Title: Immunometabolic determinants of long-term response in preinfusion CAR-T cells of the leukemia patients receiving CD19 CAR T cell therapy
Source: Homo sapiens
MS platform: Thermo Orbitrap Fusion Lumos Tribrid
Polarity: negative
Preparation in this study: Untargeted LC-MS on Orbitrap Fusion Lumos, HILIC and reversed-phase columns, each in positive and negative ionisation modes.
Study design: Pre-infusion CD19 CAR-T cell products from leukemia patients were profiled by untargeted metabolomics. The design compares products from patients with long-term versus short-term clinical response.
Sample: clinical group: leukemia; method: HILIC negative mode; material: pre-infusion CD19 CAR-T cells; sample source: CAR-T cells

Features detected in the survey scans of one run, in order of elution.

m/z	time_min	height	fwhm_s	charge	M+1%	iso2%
287.9791	0.15	1.1e5	8	-	-	-
149.0245	0.15	1.0e5	18	-	-	-
116.9242	0.15	7.9e4	7	-	-	-
166.0509	0.15	6.3e4	32	-	-	-
316.9820	0.15	5.6e4	34	-	-	-
74.0247	0.15	4.3e4	24	-	-	-
258.9208	0.15	4.1e4	29	-	-	-
125.0357	0.15	4.1e4	34	-	-	-
138.9875	0.15	3.9e4	37	-	-	-
155.0350	0.15	3.5e4	26	-	-	-
163.0401	0.15	3.2e4	32	-	-	-
130.0591	0.15	2.9e4	49	-	-	-
103.0150	0.16	2.1e5	12	-	-	-
127.0150	0.16	1.9e5	33	-	-	-
117.0557	0.16	1.1e5	49	-	-	-
234.9758	0.16	1.0e5	20	-	-	-
126.9050	0.16	7.5e4	60	-	-	-
202.0443	0.16	7.5e4	4	-	-	-
138.9408	0.16	6.4e4	10	-	-	-
140.0353	0.16	5.0e4	32	-	-	-
409.1082	0.16	4.9e4	3	-	-	-
156.0302	0.16	4.8e4	45	-	-	-
120.0166	0.16	3.9e4	49	-	-	-
297.9589	0.16	3.8e4	32	-	-	-
120.0383	0.16	3.2e4	53	-	-	-
257.0152	0.16	2.8e4	5	-	-	-
111.0201	0.17	2.5e5	15	-	-	-
263.9496	0.17	2.1e5	52	-	-	-
127.0037	0.17	5.0e4	8	-	-	-
197.9939	0.17	4.4e4	21	-	-	-
105.0379	0.17	3.8e4	30	-	-	-
124.1219	0.17	3.1e4	54	-	-	-
251.1483	0.17	2.8e4	17	-	-	-
156.0014	0.18	6.4e4	53	-	-	-
86.0077	0.19	7.0e4	31	-	-	-
85.0071	0.21	7.7e4	2	-	-	-
98.9756	0.21	4.1e4	33	-	-	-
202.1295	0.21	3.2e4	6	-	-	-
272.8833	0.22	4.2e4	5	-	-	-
187.0979	0.22	3.9e4	54	-	-	-
162.0421	0.22	3.9e4	53	-	-	-
156.0052	0.22	3.5e4	53	-	-	-
119.9470	0.23	1.2e5	44	-	-	-
102.0098	0.24	1.3e5	48	-	-	-
129.9895	0.24	3.0e4	40	-	-	-
158.9119	0.25	1.6e5	59	-	-	-
116.9724	0.25	4.7e4	44	-	-	-
183.1026	0.25	3.6e4	53	-	-	-
201.6839	0.26	1.1e5	15	-	-	-
156.9986	0.26	4.6e4	52	-	-	-
113.9943	0.27	1.3e5	3	-	-	-
112.9826	0.28	6.0e4	3	-	-	-
117.9325	0.28	2.9e4	12	-	-	-
202.0524	0.28	5.3e4	4	-	-	-
257.8190	0.29	1.4e5	36	-	-	-
136.9912	0.29	7.0e4	56	-	-	-
127.0036	0.29	4.3e4	3	-	-	-
202.0275	0.29	3.8e4	7	-	-	-
177.9132	0.30	3.6e4	31	-	-	-
184.9380	0.31	2.2e5	44	-	-	-
255.8221	0.31	1.4e5	34	-	-	-
187.8612	0.31	7.4e4	32	-	-	-
155.8658	0.31	5.8e4	41	-	-	-
154.0509	0.31	3.1e4	16	-	-	-
92.9749	0.32	2.9e5	71	-	-	-
232.9753	0.32	2.4e5	28	-	-	-
213.8796	0.32	1.4e5	32	-	-	-
268.9421	0.32	1.1e5	28	-	-	-
177.9032	0.32	9.7e4	28	-	-	-
215.8767	0.32	6.8e4	30	-	-	-
315.8333	0.32	4.7e4	34	-	-	-
229.1440	0.32	3.2e4	15	-	-	-
159.1026	0.32	3.2e4	53	-	-	-
111.0201	0.33	2.3e5	22	-	-	-
202.0580	0.33	1.9e5	15	-	-	-
214.8797	0.33	9.2e4	36	-	-	-
215.9598	0.33	6.2e4	23	-	-	-
113.9943	0.34	1.5e5	4	-	-	-
124.0405	0.34	3.1e4	52	-	-	-
135.9500	0.35	6.2e4	4	-	-	-
85.0066	0.35	5.8e4	5	-	-	-
127.0034	0.35	3.4e4	4	-	-	-
317.8304	0.35	3.4e4	30	-	-	-
202.0486	0.35	7.1e4	10	-	-	-
259.8161	0.35	5.6e4	27	-	-	-
112.9893	0.36	1.3e5	8	-	-	-
113.9942	0.36	1.2e5	2	-	-	-
158.9465	0.36	9.3e4	13	-	-	-
158.9314	0.37	4.8e4	7	-	-	-
116.9344	0.38	2.6e5	5	-	-	-
219.8455	0.38	3.0e4	24	-	-	-
160.8420	0.39	3.2e4	36	-	-	-
185.1184	0.40	6.5e4	53	-	-	-
97.0407	0.40	4.7e4	53	-	-	-
121.9441	0.40	4.4e4	44	-	-	-
95.0251	0.41	2.2e5	35	-	-	-
153.8686	0.41	8.8e4	44	-	-	-
189.8580	0.41	5.1e4	25	-	-	-
124.9840	0.43	3.1e4	40	-	-	-
112.9893	0.43	1.4e5	9	-	-	-
85.0064	0.43	5.0e4	7	-	-	-
113.9943	0.44	1.3e5	4	-	-	-
168.9995	0.44	3.8e4	34	-	-	-
202.0122	0.44	3.0e4	4	-	-	-
126.0560	0.45	3.0e4	48	-	-	-
112.9903	0.46	9.5e4	18	-	-	-
265.9468	0.46	7.8e4	52	-	-	-
116.9252	0.47	5.1e4	22	-	-	-
202.1197	0.47	2.9e4	9	-	-	-
432.9536	0.48	4.2e4	53	-	-	-
202.4765	0.49	5.3e4	4	-	-	-
116.9346	0.50	2.1e5	3	-	-	-
201.6839	0.50	9.2e4	4	-	-	-
202.1149	0.50	4.1e4	3	-	-	-
121.0294	0.51	3.2e5	2	-	-	-
94.9807	0.51	3.0e5	15	-	-	-
139.9381	0.51	2.4e5	29	-	-	-
118.9268	0.51	2.1e5	2	-	-	-
158.9461	0.51	7.5e4	12	-	-	-
109.9421	0.51	2.7e5	47	-	-	-
186.9335	0.51	9.6e4	44	-	-	-
135.9493	0.51	5.9e4	13	-	-	-
276.9312	0.51	2.9e4	18	-	-	-
202.4733	0.52	9.1e4	3	-	-	-
264.9400	0.52	5.3e4	47	-	-	-
116.0100	0.53	6.3e4	36	-	-	-
94.9807	0.56	2.8e5	9	-	-	-
187.0609	0.56	3.4e4	52	-	-	-
160.9115	0.57	1.4e5	45	-	-	-
136.9422	0.59	5.7e4	47	-	-	-
269.9155	0.59	4.4e4	42	-	-	-
202.0581	0.60	2.6e5	8	-	-	-
136.9484	0.60	1.5e5	53	-	-	-
202.0539	0.60	1.0e5	9	-	-	-
202.0466	0.60	9.3e4	6	-	-	-
138.9408	0.60	8.0e4	39	-	-	-
202.1087	0.60	7.0e4	7	-	-	-
162.9560	0.60	6.3e4	44	-	-	-
112.9820	0.60	6.1e4	18	-	-	-
474.9641	0.60	5.6e4	53	-	-	-
191.1077	0.60	4.9e4	53	-	-	-
116.9237	0.60	4.7e4	5	-	-	-
178.9838	0.60	3.5e4	40	-	-	-
195.8755	0.60	3.1e4	20	-	-	-
192.0237	0.60	2.9e4	6	-	-	-
130.9574	0.61	4.6e4	46	-	-	-
280.9523	0.62	2.4e5	6	-	-	-
112.9888	0.62	1.5e5	10	-	-	-
201.6865	0.62	8.8e4	11	-	-	-
135.9500	0.62	6.5e4	6	-	-	-
79.9571	0.62	5.5e4	2	-	-	-
74.7369	0.62	5.5e4	3	-	-	-
74.7356	0.62	4.2e4	3	-	-	-
127.0037	0.62	4.2e4	19	-	-	-
241.1079	0.62	4.1e4	38	-	-	-
286.8883	0.62	2.9e4	21	-	-	-
105.9604	0.63	2.6e5	3	-	-	-
202.0994	0.63	1.4e5	11	-	-	-
113.9942	0.63	1.2e5	2	-	-	-
158.9462	0.63	9.3e4	16	1	18	-
90.0097	0.63	5.0e4	3	-	-	-
143.9914	0.64	1.2e5	45	-	-	-
202.1025	0.64	1.1e5	6	-	-	-
201.6831	0.64	8.7e4	7	-	-	-
253.0829	0.64	6.5e4	3	-	-	-
372.9718	0.64	5.4e4	43	-	-	-
202.0962	0.65	2.2e5	6	-	-	-
114.0196	0.65	2.0e5	273	-	-	-
202.4741	0.65	1.1e5	5	-	-	-
111.9375	0.65	9.7e4	47	-	-	-
202.0362	0.65	8.7e4	7	-	-	-
89.8136	0.65	4.8e4	9	-	-	-
151.0149	0.65	3.3e4	5	-	-	-
197.9636	0.65	3.1e4	45	-	-	-
118.9269	0.66	1.9e5	6	-	-	-
272.8831	0.66	7.2e4	5	-	-	-
85.9996	0.66	6.4e4	39	-	-	-
112.9824	0.67	5.0e4	12	-	-	-
94.0047	0.68	1.4e5	4	-	-	-
123.0200	0.68	6.5e4	15	-	-	-
136.0405	0.69	4.3e4	4	-	-	-
116.9237	0.69	4.3e4	11	-	-	-
135.9391	0.69	2.9e4	5	-	-	-
202.0482	0.69	7.2e4	4	-	-	-
80.9743	0.69	3.0e4	41	-	-	-
139.9381	0.70	2.6e5	25	-	-	-
158.9463	0.70	8.4e4	8	-	-	-
135.9509	0.70	6.5e4	8	-	-	-
180.0339	0.70	3.0e4	40	-	-	-
249.0226	0.71	2.9e5	3	1	15	-
158.9470	0.72	5.5e4	11	-	-	-
435.9578	0.73	2.4e5	3	1	11	-
193.8804	0.74	3.7e4	43	-	-	-
121.0295	0.75	2.9e5	4	-	-	-
100.0040	0.75	2.6e5	6	-	-	-
118.9269	0.75	1.6e5	3	-	-	-
141.9376	0.75	6.4e4	52	-	-	-
224.0566	0.75	3.9e4	4	-	-	-
133.0506	0.75	3.8e4	44	-	-	-
89.0244	0.76	3.2e5	3	-	-	-
116.0099	0.76	7.7e4	17	-	-	-
421.2267	0.77	1.2e5	3	-	-	-
202.0548	0.77	9.2e4	4	-	-	-
138.9439	0.77	5.7e4	46	-	-	-
121.0295	0.77	2.8e5	3	-	-	-
307.1948	0.77	2.0e5	3	1	15	-
118.9269	0.77	1.7e5	5	-	-	-
321.2104	0.77	8.0e4	3	-	-	-
255.1968	0.77	2.9e4	48	-	-	-
202.0549	0.78	1.6e5	2	-	-	-
337.2054	0.78	1.3e5	3	-	-	-
202.0474	0.78	7.5e4	10	-	-	-
351.2210	0.78	7.4e4	3	-	-	-
229.1439	0.78	2.9e4	15	-	-	-
87.0087	0.79	3.1e5	3	-	-	-
279.1634	0.79	2.6e5	3	1	13	-
323.1896	0.79	9.5e4	3	-	-	-
199.8059	0.79	3.9e4	8	-	-	-
465.3043	0.80	2.5e5	4	1	36	-
309.1737	0.80	2.0e5	3	-	-	-
168.9894	0.80	9.6e4	3	-	-	-
197.8084	0.80	8.5e4	8	-	-	-
116.9305	0.80	3.6e4	6	-	-	-
288.0183	0.81	4.8e4	36	-	-	-
212.9788	0.81	4.4e4	3	-	-	-
381.2317	0.82	5.7e4	4	-	-	-
111.0200	0.83	2.0e5	5	-	-	-
671.2686	0.83	1.6e5	2	1	37	38
400.1219	0.83	1.5e5	8	2	48	-
698.2873	0.83	1.5e5	4	1	42	-
148.9064	0.83	1.2e5	2	-	-	-
353.2003	0.83	8.6e4	4	-	-	-
395.2462	0.83	6.6e4	4	-	-	-
717.2752	0.83	5.6e4	6	-	-	-
367.2157	0.83	4.9e4	5	-	-	-
290.9969	0.83	4.4e4	21	-	-	-
250.1447	0.84	3.3e5	7	1	17	-
89.0244	0.84	3.2e5	4	-	-	-
485.0687	0.84	2.4e5	3	1	25	-
125.9000	0.84	1.8e5	51	-	-	-
227.9730	0.84	1.3e5	263	-	-	-
127.8974	0.84	6.2e4	20	-	-	-
637.1747	0.84	5.7e4	4	-	-	-
158.8710	0.84	4.5e4	6	-	-	-
203.9728	0.84	4.3e4	53	-	-	-
268.9631	0.84	4.3e4	30	-	-	-
288.9757	0.84	3.0e4	50	-	-	-
222.0765	0.84	2.9e4	6	-	-	-
130.9313	0.84	2.9e4	3	-	-	-
147.9466	0.85	1.6e5	12	-	-	-
202.4748	0.85	1.3e5	4	-	-	-
149.9447	0.85	8.1e4	10	-	-	-
195.8110	0.85	6.1e4	7	-	-	-
160.8684	0.85	3.7e4	51	-	-	-
640.1487	0.85	3.1e4	3	-	-	-
113.9943	0.86	1.0e5	11	-	-	-
443.2477	0.86	5.3e4	3	-	-	-
165.0408	0.87	3.1e5	5	-	-	-
405.2646	0.87	1.5e5	3	1	24	-
311.9745	0.87	8.1e4	3	-	-	-
244.9758	0.87	6.8e4	52	-	-	-
583.1869	0.87	6.7e4	3	-	-	-
225.0074	0.87	6.5e4	5	-	-	-
149.0096	0.87	5.6e4	5	-	-	-
655.4229	0.87	4.9e4	5	-	-	-
447.0644	0.87	4.3e4	3	-	-	-
157.8721	0.87	3.3e4	5	-	-	-
142.0411	0.87	3.3e4	34	-	-	-
184.0615	0.87	3.1e4	52	-	-	-
89.0244	0.88	3.0e5	6	-	-	-
94.9807	0.88	2.7e5	12	-	-	-
289.9922	0.88	2.6e5	263	-	-	-
91.0221	0.88	2.1e5	3	-	-	-
297.0470	0.88	1.9e5	3	-	-	-
341.9659	0.88	1.3e5	7	-	-	-
91.0302	0.88	1.1e5	36	-	-	-
93.0013	0.88	7.0e4	4	-	-	-
213.1493	0.88	6.6e4	54	-	-	-
329.0470	0.88	6.4e4	2	-	-	-
653.1698	0.88	5.1e4	3	-	-	-
235.1208	0.88	4.6e4	9	-	-	-
217.0117	0.88	4.4e4	52	-	-	-
74.9907	0.88	4.3e4	3	-	-	-
173.1184	0.88	3.4e4	52	-	-	-
169.8338	0.88	3.1e4	6	-	-	-
369.0508	0.88	2.2e5	2	-	-	-
136.8917	0.88	1.2e5	4	-	-	-
187.0073	0.88	1.1e5	9	-	-	-
267.0904	0.88	7.0e4	52	-	-	-
154.0987	0.88	5.9e4	6	-	-	-
158.9465	0.88	3.9e4	3	-	-	-
302.0548	0.88	3.0e4	51	-	-	-
194.9062	0.89	2.4e5	3	-	-	-
215.0145	0.89	1.1e5	48	-	-	-
211.1339	0.89	5.7e4	5	-	-	-
371.0658	0.89	5.2e4	2	-	-	-
222.1577	0.89	5.0e4	3	-	-	-
240.0591	0.90	2.6e5	2	-	-	-
91.0302	0.90	2.3e5	7	-	-	-
224.0279	0.90	2.3e5	2	-	-	-
241.0564	0.90	2.1e5	2	-	-	-
225.0252	0.90	2.1e5	3	-	-	-
301.1660	0.90	1.2e5	3	-	-	-
265.0747	0.90	1.0e5	48	-	-	-
254.9611	0.90	5.0e4	7	-	-	-
178.8806	0.90	4.4e4	5	-	-	-
197.0934	0.90	4.0e4	52	-	-	-
208.9838	0.90	3.7e4	52	-	-	-
154.9474	0.91	2.8e5	4	-	-	-
173.9576	0.91	1.0e5	3	-	-	-
457.2262	0.91	7.3e4	6	-	-	-
174.9548	0.91	6.4e4	4	-	-	-
385.3114	0.92	2.2e5	4	-	-	-
387.3269	0.92	1.7e5	4	-	-	-
526.2602	0.92	1.1e5	4	-	-	-
131.0350	0.92	1.0e5	68	-	-	-
353.2157	0.92	8.7e4	6	-	-	-
178.2939	0.92	8.7e4	5	-	-	-
103.9568	0.92	7.5e4	10	-	-	-
171.0776	0.92	5.3e4	14	-	-	-
397.2264	0.92	4.9e4	5	-	-	-
144.0668	0.92	4.0e4	11	-	-	-
127.0766	0.92	3.3e4	53	-	-	-
71.9985	0.92	3.3e4	35	-	-	-
335.2957	0.93	2.5e5	3	-	-	-
361.3112	0.93	1.9e5	3	-	-	-
400.3065	0.93	9.5e4	5	-	-	-
403.3063	0.93	6.7e4	5	-	-	-
379.3580	0.93	6.1e4	4	-	-	-
97.0044	0.93	5.6e4	8	-	-	-
367.3582	0.94	2.6e5	4	1	36	-
289.9989	0.94	2.5e5	237	-	-	-
201.0713	0.94	2.5e5	5	1	16	-
261.1262	0.94	2.1e5	6	2	32	-
498.2295	0.94	1.9e5	4	1	40	-
289.0869	0.94	1.6e5	3	-	-	-
295.2640	0.94	1.1e5	2	-	-	-
304.0653	0.94	1.1e5	3	-	-	-
372.2754	0.94	1.1e5	4	-	-	-
669.1651	0.94	1.1e5	2	-	-	-
173.0455	0.94	9.4e4	6	-	-	-
355.2645	0.94	8.4e4	3	-	-	-
319.2647	0.94	7.0e4	3	-	-	-
81.2962	0.94	3.9e4	3	-	-	-
71.9997	0.94	3.8e4	32	-	-	-
195.0451	0.95	2.8e5	12	-	-	-
183.0119	0.95	2.8e5	4	-	-	-
246.1127	0.95	2.2e5	5	-	-	-
267.1183	0.95	1.8e5	3	-	-	-
201.3521	0.95	1.8e5	4	-	-	-
160.9373	0.95	1.6e5	6	-	-	-
89.8136	0.95	1.6e5	4	-	-	-
385.0459	0.95	1.5e5	4	-	-	-
386.0496	0.95	1.4e5	3	-	-	-
199.0081	0.95	1.2e5	6	-	-	-
337.1847	0.95	1.0e5	4	-	-	-
361.2598	0.95	1.0e5	3	-	-	-
184.9382	0.95	9.9e4	6	-	-	-
143.0355	0.95	7.9e4	23	-	-	-
180.0341	0.95	7.6e4	6	-	-	-
428.3386	0.95	6.7e4	3	-	-	-
269.2486	0.95	6.6e4	4	-	-	-
77.7922	0.95	6.2e4	3	-	-	-
133.0021	0.95	5.3e4	4	-	-	-
135.9500	0.95	4.2e4	9	-	-	-
78.9189	0.95	3.3e4	5	-	-	-
431.3015	0.96	2.9e5	3	-	-	-
323.1686	0.96	2.1e5	3	-	-	-
165.0193	0.96	2.1e5	11	-	-	-
201.6806	0.96	2.0e5	2	-	-	-
277.2173	0.96	1.3e5	2	-	-	-
178.2904	0.96	1.2e5	5	-	-	-
392.3615	0.96	9.0e4	5	-	-	-
173.0820	0.96	9.0e4	5	-	-	-
667.5335	0.96	7.6e4	3	-	-	-
96.9601	0.96	5.6e4	6	-	-	-
77.7934	0.96	5.2e4	3	-	-	-
88.9881	0.96	3.7e4	4	-	-	-
695.5665	0.96	3.6e4	4	-	-	-
118.9269	0.97	3.2e5	7	-	-	-
309.1530	0.97	2.6e5	2	-	-	-
80.9744	0.97	2.5e5	6	-	-	-
283.1374	0.97	2.5e5	2	-	-	-
81.9721	0.97	1.7e5	5	-	-	-
388.0205	0.97	9.8e4	3	-	-	-
361.0013	0.97	4.3e4	2	-	-	-
288.0764	0.98	2.6e5	3	-	-	-
291.1997	0.98	2.3e5	3	-	-	-
126.0197	0.98	2.3e5	6	-	-	-
305.2154	0.98	1.5e5	3	-	-	-
413.1971	0.98	1.0e5	5	-	-	-
225.0618	0.98	1.0e5	3	-	-	-
289.0743	0.98	9.2e4	2	-	-	-
299.2016	0.98	8.5e4	2	-	-	-
251.0953	0.98	6.8e4	2	-	-	-
138.9409	0.98	6.7e4	10	-	-	-
277.1840	0.99	2.6e5	4	-	-	-
449.1742	0.99	9.9e4	2	-	-	-
152.0355	0.99	9.2e4	6	-	-	-
227.2013	0.99	7.5e4	5	-	-	-
